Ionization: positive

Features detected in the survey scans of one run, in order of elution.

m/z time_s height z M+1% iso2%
323.086 452 5.4e1 - - -
115.965 452 2.6e1 - - -
211.133 452 2.1e1 - - -
171.994 452 1.4e1 - - -
510.183 453 2.5e1 - - -
285.060 453 2.5e1 - - -
111.982 453 2.5e1 - - -
110.017 453 2.4e1 - - -
279.089 453 1.5e1 - - -
615.308 454 1.8e1 - - -
112.522 454 1.0e1 - - -
613.300 455 3.3e1 - - -
401.213 455 2.2e1 - - -
467.273 455 1.5e1 - - -
107.081 455 1.3e1 - - -
279.229 455 1.0e1 - - -
683.462 456 5.6e1 1 35 -
712.396 456 5.0e1 - - -
1097.549 456 4.4e1 - - -
348.278 456 4.1e1 - - -
367.160 456 3.4e1 - - -
426.176 456 2.8e1 - - -
259.211 456 2.1e1 - - -
125.097 456 1.1e1 - - -
667.207 456 1.0e1 - - -
363.292 456 9.3e0 - - -
135.116 456 3.8e1 - - -
348.273 456 3.5e1 - - -
167.143 456 3.1e1 - - -
625.467 456 2.7e1 - - -
607.465 456 2.4e1 - - -
389.156 456 2.3e1 - - -
597.280 456 1.4e1 - - -
1102.534 456 1.4e1 - - -
490.352 456 1.2e1 - - -
325.097 456 9.1e0 - - -
171.101 457 2.4e1 - - -
112.965 457 1.0e1 - - -
102.100 458 7.2e0 - - -
111.518 458 7.1e0 - - -
141.964 458 4.1e1 - - -
112.960 458 1.4e1 - - -
169.977 458 1.3e1 - - -
150.138 458 1.1e1 - - -
268.065 458 1.0e1 - - -
128.955 459 4.5e1 - - -
158.003 459 2.8e1 - - -
145.927 459 1.2e1 - - -
184.985 459 1.0e1 - - -
391.295 459 7.1e0 - - -
113.963 460 4.8e1 - - -
598.316 460 3.5e1 - - -
100.509 461 1.5e1 - - -
114.974 461 1.2e1 - - -
119.085 462 5.4e1 - - -
273.076 462 4.5e1 - - -
749.295 462 4.7e1 1 74 -
227.126 462 3.5e1 - - -
239.070 462 3.0e1 - - -
121.102 462 2.7e1 - - -
599.304 462 2.4e1 - - -
481.236 462 2.1e1 - - -
267.116 463 4.5e1 - - -
137.131 463 4.3e1 - - -
237.145 463 3.7e1 - - -
480.231 463 3.7e1 - - -
135.117 463 3.6e1 - - -
467.267 463 3.3e1 - - -
105.071 463 2.9e1 - - -
115.076 463 1.4e1 - - -
111.079 463 7.1e0 - - -
236.063 463 1.1e1 - - -
107.082 464 1.0e1 - - -
100.507 465 1.4e1 - - -
141.960 466 5.3e1 - - -
158.001 466 2.4e1 - - -
171.992 466 1.4e1 - - -
117.954 466 1.3e1 - - -
186.956 467 4.1e1 - - -
313.273 468 8.1e0 - - -
111.519 469 1.3e1 - - -
241.888 469 1.6e1 - - -
159.969 470 1.5e1 - - -
100.511 470 1.5e1 - - -
485.298 470 7.1e0 - - -
364.134 470 7.1e0 - - -
110.019 470 2.5e1 - - -
275.198 470 2.0e1 - - -
130.008 470 1.8e1 - - -
102.014 470 1.5e1 - - -
143.962 470 1.4e1 - - -
112.961 471 2.1e1 - - -
186.959 472 4.6e1 - - -
552.329 473 1.9e1 - - -
113.013 473 9.1e0 - - -
158.003 474 2.9e1 - - -
145.928 474 1.1e1 - - -
169.976 475 1.9e1 - - -
102.012 476 1.7e1 - - -
139.994 476 1.1e1 - - -
